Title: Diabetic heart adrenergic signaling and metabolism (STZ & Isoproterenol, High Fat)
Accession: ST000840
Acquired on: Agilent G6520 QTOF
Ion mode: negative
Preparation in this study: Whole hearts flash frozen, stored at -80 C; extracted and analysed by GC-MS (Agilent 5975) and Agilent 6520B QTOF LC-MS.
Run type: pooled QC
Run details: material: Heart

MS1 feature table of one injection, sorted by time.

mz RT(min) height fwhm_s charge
744.526 30.93 1.2e3 111 -
804.451 30.93 9.8e2 12 -
732.492 30.93 9.6e2 26 1
866.545 30.94 8.8e2 50 -
715.485 30.96 3.7e3 46 -
803.550 30.96 8.4e2 31 -
768.501 30.98 1.7e3 212 -
830.464 30.99 1.1e3 77 -
770.517 31.01 1.1e3 63 -
716.488 31.01 1.1e3 48 1
233.034 31.01 8.8e2 12 -
793.549 31.03 1.1e3 21 -
769.511 31.04 9.4e2 15 -
227.189 31.04 9.1e2 41 -
804.443 31.06 9.0e2 17 -
841.545 31.06 8.8e2 32 -
247.036 31.07 9.2e2 18 -
873.552 31.09 8.6e2 33 -
232.911 31.16 9.2e2 66 -
741.499 31.17 4.0e3 48 -
700.474 31.17 1.9e3 285 -
257.911 31.17 9.4e2 27 -
728.498 31.17 9.1e2 74 -
637.184 31.17 8.5e2 30 -
796.520 31.19 2.4e3 237 -
732.484 31.21 1.1e3 19 1
742.504 31.22 1.3e3 41 1
759.540 31.22 1.1e3 27 -
866.543 31.22 9.6e2 6 -
778.520 31.26 1.8e3 128 -
256.224 31.26 9.3e2 28 -
819.563 31.27 2.6e3 254 -
465.108 31.34 1.3e3 63 -
797.518 31.36 1.1e3 29 -
995.970 31.36 9.1e2 5 -
211.068 31.37 1.6e3 176 -
289.045 31.37 1.0e3 186 -
227.189 31.39 1.0e3 90 -
818.560 31.41 4.7e3 255 -
892.460 31.41 8.3e2 11 -
